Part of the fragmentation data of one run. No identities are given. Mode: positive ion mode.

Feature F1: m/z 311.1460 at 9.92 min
Mass	relative abundance
93.073	21
119.088	50
215.145	22
237.077	72
265.103	43
279.121	60
294.148	100
295.148	24
297.092	25
311.142	36

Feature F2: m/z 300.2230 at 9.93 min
Mass	relative abundance
90.056	80
99.048	31
109.105	24
119.016	23
142.078	26
160.116	21
198.050	100
226.080	20
230.109	30
264.178	28

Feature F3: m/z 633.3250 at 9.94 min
Mass	relative abundance
105.074	55
160.075	100
237.962	43
257.109	56
257.120	48
307.269	46
423.191	55
508.194	43
602.263	46
607.355	61

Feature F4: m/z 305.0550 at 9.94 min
Mass	relative abundance
216.091	15
231.087	9
243.092	100
244.096	21
258.089	11
259.094	19
263.152	9
273.108	17
274.117	14
274.131	25

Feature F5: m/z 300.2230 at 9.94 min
Mass	relative abundance
90.052	28
90.058	45
95.084	23
121.109	35
143.085	44
189.080	22
229.181	22
240.191	29
283.212	27
300.226	100

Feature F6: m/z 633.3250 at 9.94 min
Mass	relative abundance
105.076	81
136.076	68
160.072	86
160.085	71
430.133	71
442.113	100
488.575	63
501.261	73
522.344	65
616.393	63

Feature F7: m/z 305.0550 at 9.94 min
Mass	relative abundance
231.102	11
232.120	9
243.093	100
244.090	14
244.103	17
245.107	9
259.088	19
259.102	24
265.162	10
274.125	23

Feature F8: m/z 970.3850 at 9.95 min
Mass	relative abundance
160.076	100
288.125	10
319.145	38
320.148	9
650.222	9
652.254	8
779.290	22
780.265	9
908.332	11
909.339	12

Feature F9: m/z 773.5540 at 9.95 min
Mass	relative abundance
99.081	21
117.096	100
157.122	17
175.132	67
175.140	25
371.159	17
461.154	20
614.225	23
622.222	26
645.678	24

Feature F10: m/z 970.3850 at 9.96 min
Mass	relative abundance
160.076	100
288.128	28
319.144	36
319.154	15
779.282	10
780.286	11
908.322	8
908.351	9
909.338	8
970.370	10

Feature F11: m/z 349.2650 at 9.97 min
Mass	relative abundance
89.059	13
227.145	4
244.087	20
248.206	5
285.064	4
288.063	100
304.068	6
305.129	4
308.207	4
332.159	4

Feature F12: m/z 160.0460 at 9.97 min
Mass	relative abundance
89.039	24
90.047	53
101.038	28
102.047	31
117.054	100
117.061	93
129.055	61
129.074	18
144.040	17
145.050	45

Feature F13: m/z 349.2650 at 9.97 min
Mass	relative abundance
89.064	18
119.084	12
128.144	10
165.043	13
177.113	9
244.087	11
248.202	12
288.060	100
303.114	10
319.115	9

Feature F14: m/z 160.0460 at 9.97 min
Mass	relative abundance
77.040	13
89.040	28
90.045	16
90.048	33
102.047	39
117.056	100
118.068	11
128.053	32
129.058	11
145.049	11

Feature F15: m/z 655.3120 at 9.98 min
Mass	relative abundance
105.071	10
160.077	11
166.094	6
184.079	6
275.857	6
339.158	100
340.166	11
476.180	7
557.176	7
626.241	8

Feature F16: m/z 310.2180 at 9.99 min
Mass	relative abundance
138.077	19
184.124	17
199.134	15
237.074	20
251.095	16
265.109	33
266.109	15
279.118	75
294.148	100
310.222	33

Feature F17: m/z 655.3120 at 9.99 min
Mass	relative abundance
105.070	48
188.099	15
339.156	73
339.169	100
340.171	17
389.116	15
483.228	15
527.085	24
605.374	16
655.314	31

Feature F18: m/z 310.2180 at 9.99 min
Mass	relative abundance
117.064	15
121.075	17
190.073	18
251.091	37
261.001	25
265.100	35
279.126	46
280.153	18
284.138	26
294.145	100

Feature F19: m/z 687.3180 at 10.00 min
Mass	relative abundance
160.077	28
339.153	34
339.170	37
371.161	100
371.175	47
372.154	19
372.178	21
403.228	23
501.273	21
648.221	19

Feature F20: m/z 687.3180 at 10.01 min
Mass	relative abundance
319.146	12
371.155	37
371.169	100
372.163	13
389.145	11
504.773	10
528.326	11
541.229	13
656.303	10
687.320	65

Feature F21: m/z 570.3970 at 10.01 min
Mass	relative abundance
133.089	4
227.201	100
228.205	10

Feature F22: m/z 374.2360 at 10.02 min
Mass	relative abundance
120.097	56
155.111	36
191.148	100
266.188	36
303.144	47
317.241	49
327.103	56
329.213	71
346.263	40
356.303	64

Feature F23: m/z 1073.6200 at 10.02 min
Mass	relative abundance
160.076	69
305.133	54
687.319	82
693.821	71
877.702	77
929.915	55
988.498	100
1036.364	86
1044.490	62
1045.127	68

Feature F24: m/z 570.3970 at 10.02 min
Mass	relative abundance
227.201	100
228.204	9

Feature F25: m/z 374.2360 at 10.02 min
Mass	relative abundance
71.089	52
83.050	55
90.978	68
122.100	38
240.090	62
249.200	40
310.119	85
334.240	97
343.230	100
356.222	40

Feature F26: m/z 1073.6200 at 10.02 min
Mass	relative abundance
160.084	48
520.374	57
557.193	64
667.868	48
702.409	65
793.482	100
817.691	51
884.319	60
958.111	55
989.506	44

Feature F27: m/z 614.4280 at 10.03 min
Mass	relative abundance
133.088	3
227.201	100
228.205	9

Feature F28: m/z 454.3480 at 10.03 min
Mass	relative abundance
57.070	11
89.061	58
133.086	30
133.095	12
177.119	21
269.143	14
287.146	11
372.172	100
373.158	18
373.175	30

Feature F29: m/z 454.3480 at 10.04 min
Mass	relative abundance
89.062	100
133.085	66
133.093	62
177.111	16
283.178	13
331.161	16
355.150	12
371.168	19
372.166	82
373.160	18

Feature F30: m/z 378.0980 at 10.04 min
Mass	relative abundance
107.052	33
135.078	100
135.087	69
165.057	6
166.005	7
197.086	6
273.044	6
284.085	9
284.099	6
338.182	6

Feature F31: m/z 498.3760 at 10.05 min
Mass	relative abundance
85.100	22
89.060	100
89.067	58
117.091	21
133.083	84
133.091	65
177.115	56
203.085	22
437.170	29
437.188	21

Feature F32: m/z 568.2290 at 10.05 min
Mass	relative abundance
107.050	5
135.081	100
136.082	3
434.174	17
435.170	4
435.188	4

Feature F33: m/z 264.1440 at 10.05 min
Mass	relative abundance
208.114	69
221.114	30
221.125	100
222.116	45
223.137	47
234.118	42
235.132	60
235.145	56
248.147	39
249.066	36

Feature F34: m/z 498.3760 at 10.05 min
Mass	relative abundance
85.100	12
89.060	68
89.068	25
133.087	100
134.089	8
155.181	13
177.115	35
239.154	10
243.234	21
327.209	11

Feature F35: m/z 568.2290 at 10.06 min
Mass	relative abundance
107.049	8
135.081	100
136.083	2
434.182	13
435.181	3
475.231	2

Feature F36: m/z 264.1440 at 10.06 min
Mass	relative abundance
208.112	85
221.117	97
221.129	52
222.117	40
234.132	50
235.133	100
235.144	32
236.140	32
248.142	68
249.067	38

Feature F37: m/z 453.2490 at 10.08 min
Mass	relative abundance
89.063	3
244.102	3
336.134	2
371.164	100
372.167	22
413.262	2

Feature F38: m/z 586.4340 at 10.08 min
Mass	relative abundance
71.091	12
85.102	14
89.061	90
117.091	11
133.086	100
133.094	29
160.082	11
177.113	22
243.236	23
243.252	9

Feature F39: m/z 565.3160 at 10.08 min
Mass	relative abundance
192.178	92
243.151	83
249.914	96
330.066	71
333.277	69
335.229	100
405.144	67
417.656	65
442.793	81
442.813	75

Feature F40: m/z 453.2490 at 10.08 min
Mass	relative abundance
91.079	3
227.197	4
313.894	3
323.007	2
371.164	100
372.165	17
372.180	6
412.267	3

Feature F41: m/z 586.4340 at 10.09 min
Mass	relative abundance
89.059	43
89.065	19
117.090	16
133.087	100
177.112	50
199.209	19
243.235	11
422.127	10
507.188	10
569.430	11

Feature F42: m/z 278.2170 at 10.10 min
Mass	relative abundance
81.074	2
121.105	3
173.058	2
201.046	100

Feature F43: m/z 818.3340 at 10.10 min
Mass	relative abundance
160.081	2
461.142	12
462.154	3
627.233	2
641.258	2
658.260	100
659.266	39
800.335	10
801.327	6
818.341	77

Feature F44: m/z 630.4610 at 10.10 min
Mass	relative abundance
89.062	65
117.094	13
133.090	100
177.114	55
243.229	13
243.241	25
288.257	10
309.196	10
613.444	15
613.463	11

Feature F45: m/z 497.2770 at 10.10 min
Mass	relative abundance
118.069	52
165.097	66
174.106	67
206.890	28
349.205	37
350.122	100
371.157	48
371.170	39
372.163	42
397.157	43

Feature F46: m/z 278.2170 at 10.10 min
Mass	relative abundance
201.048	100

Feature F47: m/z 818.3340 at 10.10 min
Mass	relative abundance
160.077	3
461.141	10
627.239	2
640.253	2
658.261	100
659.266	23
800.323	7
818.338	64

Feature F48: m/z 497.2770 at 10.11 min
Mass	relative abundance
123.119	50
160.076	54
160.086	64
345.163	50
350.123	57
350.142	100
371.150	48
376.200	61
479.283	52
480.246	62

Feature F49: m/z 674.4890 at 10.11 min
Mass	relative abundance
85.103	17
89.059	19
133.086	100
133.095	27
161.118	25
177.112	36
179.138	13
243.236	29
244.232	19
674.498	39

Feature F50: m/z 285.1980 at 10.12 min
Mass	relative abundance
109.104	97
162.090	100
188.144	55
227.174	63
230.161	72
242.174	66
251.170	57
255.111	79
267.198	70
271.202	63

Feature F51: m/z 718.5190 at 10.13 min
Mass	relative abundance
89.060	52
133.089	52
160.081	44
221.142	24
243.250	26
371.164	64
448.232	31
461.142	76
462.147	31
701.506	100

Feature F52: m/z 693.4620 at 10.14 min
Mass	relative abundance
160.080	100
161.086	52
367.240	54
461.156	58
494.279	40
551.309	43
599.877	43
663.230	46
663.276	53
664.288	43

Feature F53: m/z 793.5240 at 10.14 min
Mass	relative abundance
144.084	2
160.075	2
177.118	2
273.230	2
631.273	3
702.317	2
704.215	2
718.375	2
733.382	2
793.529	100

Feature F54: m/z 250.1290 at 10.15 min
Mass	relative abundance
134.039	8
194.098	7
206.110	6
207.106	100
208.105	10
208.112	24
220.104	6
221.122	15
234.131	12
235.134	33

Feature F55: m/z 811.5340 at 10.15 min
Mass	relative abundance
133.090	4
160.078	3
484.126	2
491.325	2
669.222	2
731.701	2
764.913	5
770.224	2
781.282	2
811.539	100

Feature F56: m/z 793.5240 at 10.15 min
Mass	relative abundance
160.079	3
250.090	5
369.200	2
387.145	2
458.161	2
466.204	2
479.213	3
544.368	3
764.262	2
793.527	100

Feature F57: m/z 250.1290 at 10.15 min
Mass	relative abundance
194.094	15
206.100	14
207.104	100
207.116	24
208.110	42
220.117	18
221.119	22
235.129	16
235.139	50
236.139	10

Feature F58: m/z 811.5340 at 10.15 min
Mass	relative abundance
160.077	3
211.078	3
318.093	3
564.255	3
604.143	3
695.136	3
781.366	3
788.360	7
793.552	3
811.539	100

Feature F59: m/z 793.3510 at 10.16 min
Mass	relative abundance
160.080	6
241.108	6
444.185	8
567.180	8
592.342	6
633.237	6
633.373	6
642.266	5
697.207	5
793.357	100

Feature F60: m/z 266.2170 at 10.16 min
Mass	relative abundance
95.094	64
98.985	70
109.100	55
151.024	48
182.163	54
210.129	100
223.131	52
224.145	62
251.166	67
252.144	65

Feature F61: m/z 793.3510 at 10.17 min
Mass	relative abundance
160.077	22
279.214	19
448.172	21
457.287	13
587.206	16
661.337	21
732.268	14
756.888	15
777.378	18
793.360	100

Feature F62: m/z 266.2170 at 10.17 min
Mass	relative abundance
98.985	100
106.990	39
123.115	42
208.113	47
209.121	40
222.129	48
223.137	71
237.147	39
251.137	45
252.112	36

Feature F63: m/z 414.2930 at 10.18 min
Mass	relative abundance
89.056	11
89.061	12
93.072	11
121.066	100
165.086	12
165.092	27
209.117	9
212.131	11
271.162	18
373.161	10

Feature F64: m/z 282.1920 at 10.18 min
Mass	relative abundance
83.085	33
94.074	43
109.098	33
185.118	57
186.139	39
196.112	33
210.135	100
224.145	43
226.155	54
242.248	45

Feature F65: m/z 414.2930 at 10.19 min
Mass	relative abundance
71.087	13
85.100	17
89.060	22
89.068	13
121.064	90
133.087	18
165.094	100
247.206	14
271.154	24
373.169	15

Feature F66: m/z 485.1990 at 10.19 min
Mass	relative abundance
121.065	7
130.065	100
131.070	8
222.090	10
305.126	6
351.167	6
354.154	24
355.155	35
356.161	11
445.331	6

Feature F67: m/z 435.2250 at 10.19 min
Mass	relative abundance
133.088	48
167.077	57
267.179	67
296.097	100
317.100	62
325.035	52
325.219	52
353.177	78
367.176	73
383.133	52

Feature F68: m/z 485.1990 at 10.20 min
Mass	relative abundance
130.065	100
133.090	9
135.089	9
287.152	8
306.133	8
354.144	12
354.159	16
355.148	17
355.163	18
356.162	11

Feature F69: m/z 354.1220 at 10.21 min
Mass	relative abundance
107.087	35
147.046	48
220.077	40
248.095	34
273.133	38
338.113	100
338.134	40
339.117	40
339.134	100
340.122	31

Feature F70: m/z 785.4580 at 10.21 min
Mass	relative abundance
160.072	2
187.072	3
439.200	3
467.192	3
570.324	2
579.240	3
718.330	2
724.253	3
779.263	3
785.464	100

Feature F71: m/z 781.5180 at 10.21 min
Mass	relative abundance
161.146	80
168.056	79
461.167	49
467.203	93
471.848	98
587.193	67
605.247	54
621.256	57
623.268	100
764.457	52

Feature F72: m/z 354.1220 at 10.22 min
Mass	relative abundance
85.102	65
107.087	72
119.088	78
151.021	60
181.090	66
200.136	68
254.866	100
295.159	60
313.230	72
340.143	65

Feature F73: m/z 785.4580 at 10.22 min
Mass	relative abundance
161.078	3
254.153	2
433.141	3
468.215	2
534.058	3
637.822	3
686.871	2
754.282	2
755.343	4
785.463	100

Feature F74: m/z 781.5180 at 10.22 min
Mass	relative abundance
452.146	56
581.229	81
586.235	74
587.307	58
619.414	100
648.352	92
696.888	62
710.429	70
750.291	79
752.843	67

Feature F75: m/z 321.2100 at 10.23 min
Mass	relative abundance
115.058	53
117.052	58
117.060	78
145.056	51
160.076	59
161.089	74
218.162	59
258.110	59
275.088	57
286.269	100

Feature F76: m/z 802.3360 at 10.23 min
Mass	relative abundance
160.075	41
429.121	33
430.119	8
460.137	14
461.136	15
461.152	13
462.155	9
642.270	100
643.272	41
802.343	80

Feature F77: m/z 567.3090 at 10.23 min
Mass	relative abundance
129.063	5
160.081	7
166.096	5
373.313	4
397.229	5
480.301	5
483.233	5
520.267	5
556.236	6
567.316	100

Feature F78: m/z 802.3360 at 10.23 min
Mass	relative abundance
123.081	8
160.076	29
429.120	31
460.141	12
461.140	21
462.159	11
642.266	100
643.254	11
643.274	40
802.345	92

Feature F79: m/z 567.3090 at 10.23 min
Mass	relative abundance
117.089	29
211.083	23
284.108	31
305.142	23
378.149	100
503.741	39
511.245	26
523.306	41
537.282	31
549.398	23

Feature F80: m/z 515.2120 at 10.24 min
Mass	relative abundance
121.072	4
130.065	100
131.067	8
351.150	5
384.160	58
385.167	84
386.168	24
386.184	14
398.195	5
484.219	10

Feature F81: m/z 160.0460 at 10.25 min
Mass	relative abundance
89.041	12
90.043	14
90.048	21
102.046	18
105.080	8
117.059	100
128.053	16
129.057	20
144.050	9
145.054	9

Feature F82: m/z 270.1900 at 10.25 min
Mass	relative abundance
130.072	21
170.094	39
171.104	100
172.116	18
184.116	33
199.135	44
213.154	34
227.168	24
227.177	22
255.102	24

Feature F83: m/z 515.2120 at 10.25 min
Mass	relative abundance
130.066	93
131.073	6
384.161	71
385.166	100
386.165	18
386.180	37
387.179	7
398.178	6
484.209	17
515.219	8

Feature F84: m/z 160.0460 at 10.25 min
Mass	relative abundance
89.042	23
90.043	53
90.051	44
102.044	27
117.055	100
117.062	58
118.060	25
128.048	26
130.062	27
145.048	37

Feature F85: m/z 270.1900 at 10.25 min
Mass	relative abundance
103.052	20
139.038	19
159.090	18
170.092	22
170.102	18
171.105	100
184.113	29
213.073	29
241.086	19
270.190	23

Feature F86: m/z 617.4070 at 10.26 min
Mass	relative abundance
133.083	54
133.091	52
247.204	61
247.213	53
265.178	27
273.229	38
291.234	100
291.245	39
467.282	25
617.408	44

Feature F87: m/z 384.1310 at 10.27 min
Mass	relative abundance
117.053	22
117.074	28
258.096	22
285.194	25
287.076	46
324.101	34
342.270	27
349.199	24
369.130	34
370.145	100

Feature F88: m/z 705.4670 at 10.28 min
Mass	relative abundance
87.044	24
131.072	20
133.079	37
133.087	90
165.096	20
177.111	27
289.253	23
291.238	100
482.186	20
705.474	65

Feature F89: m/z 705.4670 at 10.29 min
Mass	relative abundance
89.059	13
89.065	22
131.068	11
133.088	100
175.097	13
177.113	14
291.236	21
582.336	16
665.415	14
705.468	44

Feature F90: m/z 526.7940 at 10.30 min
Mass	relative abundance
103.044	50
135.113	35
144.075	32
166.088	38
177.106	34
210.088	51
436.159	31
487.217	78
487.238	100
504.247	72

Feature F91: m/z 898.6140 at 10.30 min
Mass	relative abundance
177.113	3
291.239	4
438.292	5
640.437	3
679.206	2
785.278	2
881.570	3
881.598	5
882.612	8
898.611	100

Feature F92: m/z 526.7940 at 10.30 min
Mass	relative abundance
144.071	30
144.079	26
160.076	24
166.090	22
176.141	27
210.084	48
487.225	100
487.246	59
512.191	23
526.790	23

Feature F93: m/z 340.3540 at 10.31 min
Mass	relative abundance
340.299	6
340.394	100

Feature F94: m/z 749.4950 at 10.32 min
Mass	relative abundance
112.095	6
291.234	8
472.787	12
487.738	4
491.168	5
593.359	4
659.188	5
709.373	6
719.285	6
749.505	100

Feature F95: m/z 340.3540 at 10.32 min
Mass	relative abundance
340.301	5
340.394	100

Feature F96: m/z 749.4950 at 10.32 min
Mass	relative abundance
71.091	13
133.089	18
160.078	12
235.142	12
288.147	10
400.179	17
509.291	11
626.962	12
719.246	13
749.492	100

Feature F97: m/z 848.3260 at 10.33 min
Mass	relative abundance
117.093	3
175.133	3
657.233	100
658.235	38
687.241	5
687.268	2
688.252	67
689.253	26
848.327	77

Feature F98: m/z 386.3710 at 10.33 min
Mass	relative abundance
81.072	14
255.106	15
269.103	25
279.241	14
338.376	33
350.376	13
350.388	15
368.390	100
369.394	22
371.148	14

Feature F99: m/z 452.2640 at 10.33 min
Mass	relative abundance
262.089	31
310.115	21
371.158	100
371.172	82
391.312	20
402.140	31
406.162	20
408.299	25
412.146	22
437.116	22

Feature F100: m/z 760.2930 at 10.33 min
Mass	relative abundance
330.104	9
343.106	100
344.114	30
360.113	14
458.161	9
459.167	13
489.172	30
490.172	11
698.247	12
698.264	14

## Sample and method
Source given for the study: cover crops
Study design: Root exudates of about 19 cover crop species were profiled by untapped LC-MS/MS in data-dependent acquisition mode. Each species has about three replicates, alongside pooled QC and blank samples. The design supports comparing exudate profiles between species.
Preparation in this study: Root exudates analyzed by UPLC coupled to Xevo G2-XS Q-TOF mass spectrometer in fast DDA mode.
Material: root exudate
Study: CoverCrop RootExudates LCMS/MS DDA
